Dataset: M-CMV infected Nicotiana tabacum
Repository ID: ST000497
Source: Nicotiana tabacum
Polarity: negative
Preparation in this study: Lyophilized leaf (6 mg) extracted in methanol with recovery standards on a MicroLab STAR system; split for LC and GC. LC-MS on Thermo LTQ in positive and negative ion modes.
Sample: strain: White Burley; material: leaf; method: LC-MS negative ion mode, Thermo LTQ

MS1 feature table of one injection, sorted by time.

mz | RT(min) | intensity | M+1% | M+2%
266.7 | 0.17 | 5.7e2 | - | -
88.4 | 0.23 | 2.0e3 | - | -
111.2 | 0.25 | 9.4e2 | - | -
228.5 | 0.40 | 7.2e2 | - | -
96.2 | 0.48 | 1.1e3 | - | -
228.9 | 0.51 | 6.8e2 | - | -
244.6 | 0.51 | 6.5e2 | - | -
405.1 | 0.56 | 2.0e3 | 18 | -
219.0 | 0.56 | 1.8e3 | - | -
613.0 | 0.56 | 1.1e3 | - | -
381.1 | 0.56 | 1.0e3 | - | -
382.1 | 0.56 | 6.2e2 | - | -
409.1 | 0.56 | 5.2e3 | - | -
427.1 | 0.56 | 4.0e3 | - | -
408.0 | 0.56 | 1.5e3 | - | -
390.2 | 0.56 | 1.2e3 | - | -
426.0 | 0.56 | 1.1e3 | - | -
638.3 | 0.56 | 8.2e2 | - | -
88.2 | 0.59 | 2.6e3 | - | -
616.8 | 0.59 | 1.1e3 | - | -
110.2 | 0.59 | 1.0e3 | - | -
454.7 | 0.59 | 3.4e3 | - | -
294.8 | 0.59 | 2.0e3 | - | -
351.1 | 0.60 | 5.2e3 | - | -
398.1 | 0.60 | 3.3e3 | - | -
177.0 | 0.60 | 2.1e3 | - | -
456.8 | 0.60 | 5.6e2 | - | -
86.3 | 0.61 | 1.0e3 | - | -
409.0 | 0.61 | 5.3e3 | - | -
431.0 | 0.61 | 4.7e3 | - | -
300.1 | 0.61 | 3.5e3 | - | -
241.1 | 0.61 | 3.3e3 | - | -
142.0 | 0.61 | 3.3e3 | - | -
427.0 | 0.61 | 3.1e3 | - | -
260.1 | 0.61 | 2.9e3 | - | -
475.9 | 0.61 | 2.3e3 | - | -
304.0 | 0.62 | 5.6e3 | - | -
301.0 | 0.62 | 5.4e3 | - | -
168.0 | 0.62 | 4.9e3 | - | -
267.9 | 0.62 | 4.9e3 | - | -
228.9 | 0.62 | 4.8e3 | - | -
302.1 | 0.62 | 4.6e3 | - | -
303.0 | 0.62 | 4.5e3 | - | -
290.1 | 0.62 | 4.4e3 | - | -
346.1 | 0.62 | 4.3e3 | - | -
400.2 | 0.62 | 3.9e3 | - | -
204.0 | 0.62 | 3.8e3 | - | -
451.0 | 0.62 | 3.5e3 | - | -
353.0 | 0.62 | 3.4e3 | - | -
324.0 | 0.62 | 3.4e3 | - | -
522.0 | 0.62 | 3.2e3 | - | -
524.8 | 0.62 | 3.2e3 | - | -
341.7 | 0.62 | 2.8e3 | - | -
153.0 | 0.62 | 2.7e3 | - | -
392.0 | 0.62 | 2.4e3 | - | -
425.1 | 0.62 | 2.4e3 | - | -
412.9 | 0.62 | 2.4e3 | - | -
443.0 | 0.62 | 2.3e3 | - | -
399.1 | 0.62 | 2.2e3 | - | -
496.0 | 0.62 | 2.1e3 | - | -
111.1 | 0.63 | 4.7e3 | - | -
220.0 | 0.63 | 4.5e3 | - | -
169.0 | 0.63 | 4.2e3 | - | -
272.0 | 0.63 | 4.0e3 | - | -
323.0 | 0.63 | 3.9e3 | - | -
506.9 | 0.63 | 3.7e3 | - | -
294.1 | 0.63 | 3.5e3 | - | -
523.0 | 0.63 | 3.4e3 | - | -
448.9 | 0.63 | 3.3e3 | - | -
437.0 | 0.63 | 3.2e3 | - | -
387.1 | 0.63 | 3.1e3 | - | -
256.0 | 0.63 | 3.1e3 | - | -
281.0 | 0.63 | 3.1e3 | - | -
552.0 | 0.63 | 3.1e3 | - | -
140.0 | 0.63 | 3.0e3 | - | -
511.0 | 0.63 | 3.0e3 | - | -
139.1 | 0.63 | 3.0e3 | - | -
395.0 | 0.63 | 2.9e3 | - | -
480.0 | 0.63 | 2.8e3 | - | -
483.0 | 0.63 | 2.8e3 | - | -
280.0 | 0.63 | 2.8e3 | - | -
449.9 | 0.63 | 2.7e3 | - | -
497.0 | 0.63 | 2.7e3 | - | -
559.9 | 0.63 | 2.7e3 | - | -
494.0 | 0.63 | 2.6e3 | - | -
508.9 | 0.63 | 2.6e3 | - | -
631.9 | 0.63 | 2.6e3 | - | -
462.9 | 0.63 | 2.6e3 | - | -
521.0 | 0.63 | 2.6e3 | - | -
821.9 | 0.63 | 2.5e3 | - | -
395.9 | 0.63 | 2.5e3 | - | -
458.1 | 0.63 | 2.5e3 | - | -
462.0 | 0.63 | 2.5e3 | - | -
561.9 | 0.63 | 2.5e3 | - | -
456.0 | 0.63 | 2.4e3 | - | -
876.9 | 0.63 | 2.4e3 | - | -
584.1 | 0.63 | 2.3e3 | - | -
791.8 | 0.63 | 2.3e3 | - | -
498.1 | 0.63 | 2.3e3 | - | -
766.0 | 0.63 | 2.3e3 | - | -
495.1 | 0.63 | 2.2e3 | - | -
312.0 | 0.63 | 2.2e3 | - | -
516.0 | 0.63 | 2.2e3 | - | -
657.0 | 0.63 | 2.1e3 | - | -
703.1 | 0.63 | 2.0e3 | - | -
849.9 | 0.63 | 2.0e3 | - | -
200.1 | 0.63 | 1.9e3 | - | -
893.6 | 0.63 | 1.9e3 | - | -
851.6 | 0.63 | 1.8e3 | - | -
659.9 | 0.63 | 1.8e3 | - | -
675.0 | 0.63 | 1.8e3 | - | -
519.1 | 0.63 | 1.8e3 | - | -
702.1 | 0.63 | 1.7e3 | - | -
608.9 | 0.63 | 1.7e3 | - | -
620.9 | 0.63 | 1.6e3 | - | -
916.9 | 0.63 | 1.6e3 | - | -
130.1 | 0.64 | 5.6e3 | - | -
205.0 | 0.64 | 5.2e3 | - | -
339.0 | 0.64 | 4.7e3 | - | -
235.0 | 0.64 | 4.2e3 | - | -
238.0 | 0.64 | 4.1e3 | - | -
310.0 | 0.64 | 3.9e3 | - | -
380.1 | 0.64 | 3.9e3 | - | -
295.1 | 0.64 | 3.8e3 | - | -
481.1 | 0.64 | 3.2e3 | - | -
538.1 | 0.64 | 3.2e3 | - | -
216.1 | 0.64 | 3.0e3 | - | -
340.0 | 0.64 | 2.9e3 | - | -
770.9 | 0.64 | 2.7e3 | - | -
379.2 | 0.64 | 2.7e3 | - | -
658.1 | 0.64 | 2.6e3 | - | -
824.4 | 0.64 | 2.5e3 | - | -
797.9 | 0.64 | 2.4e3 | - | -
785.5 | 0.64 | 2.4e3 | - | -
809.7 | 0.64 | 2.3e3 | - | -
178.0 | 0.64 | 2.3e3 | - | -
539.8 | 0.64 | 2.3e3 | - | -
711.9 | 0.64 | 2.2e3 | - | -
512.0 | 0.64 | 2.2e3 | - | -
650.8 | 0.64 | 2.1e3 | - | -
836.6 | 0.64 | 2.1e3 | - | -
653.0 | 0.64 | 2.0e3 | - | -
806.7 | 0.64 | 2.0e3 | - | -
693.9 | 0.64 | 2.0e3 | - | -
720.6 | 0.64 | 2.0e3 | - | -
808.7 | 0.64 | 1.9e3 | - | -
619.8 | 0.64 | 1.8e3 | - | -
746.0 | 0.64 | 1.8e3 | - | -
626.0 | 0.64 | 1.7e3 | - | -
900.6 | 0.64 | 1.6e3 | - | -
297.0 | 0.64 | 1.6e3 | - | -
438.9 | 0.64 | 5.0e3 | - | -
336.9 | 0.64 | 4.5e3 | - | -
464.2 | 0.64 | 4.2e3 | - | -
433.0 | 0.64 | 3.8e3 | - | -
440.9 | 0.64 | 3.6e3 | - | -
539.0 | 0.64 | 3.2e3 | - | -
751.7 | 0.64 | 3.1e3 | - | -
865.7 | 0.64 | 2.6e3 | - | -
176.0 | 0.64 | 2.6e3 | - | -
528.9 | 0.64 | 2.6e3 | - | -
842.0 | 0.64 | 2.6e3 | 63 | -
570.8 | 0.64 | 2.6e3 | - | -
622.0 | 0.64 | 2.5e3 | - | -
888.9 | 0.64 | 2.3e3 | - | -
948.3 | 0.64 | 2.2e3 | - | -
523.9 | 0.64 | 2.0e3 | - | -
673.9 | 0.64 | 2.0e3 | - | -
846.6 | 0.64 | 1.9e3 | - | -
937.7 | 0.64 | 1.8e3 | - | -
995.7 | 0.64 | 1.8e3 | - | -
656.1 | 0.64 | 1.6e3 | - | -
592.9 | 0.64 | 1.4e3 | - | -
979.6 | 0.64 | 1.2e3 | - | -
666.9 | 0.65 | 5.6e3 | - | -
603.9 | 0.65 | 5.2e3 | - | -
686.7 | 0.65 | 5.2e3 | - | -
502.9 | 0.65 | 4.8e3 | 45 | -
869.5 | 0.65 | 4.7e3 | - | -
837.8 | 0.65 | 4.4e3 | - | -
535.0 | 0.65 | 4.1e3 | 56 | -
636.0 | 0.65 | 4.1e3 | - | -
293.1 | 0.65 | 4.1e3 | - | -
771.8 | 0.65 | 3.5e3 | 68 | -
501.9 | 0.65 | 3.4e3 | - | -
602.8 | 0.65 | 3.2e3 | - | -
500.9 | 0.65 | 3.1e3 | - | -
401.9 | 0.65 | 3.1e3 | - | -
749.9 | 0.65 | 3.0e3 | - | -
773.8 | 0.65 | 3.0e3 | - | -
649.8 | 0.65 | 3.0e3 | - | -
530.9 | 0.65 | 2.9e3 | - | -
399.8 | 0.65 | 2.9e3 | - | -
704.9 | 0.65 | 2.5e3 | - | -
605.8 | 0.65 | 2.5e3 | - | -
780.0 | 0.65 | 2.5e3 | - | -
767.0 | 0.65 | 2.4e3 | - | -
642.9 | 0.65 | 2.3e3 | - | -
518.9 | 0.65 | 2.2e3 | - | -
738.8 | 0.65 | 2.2e3 | - | -
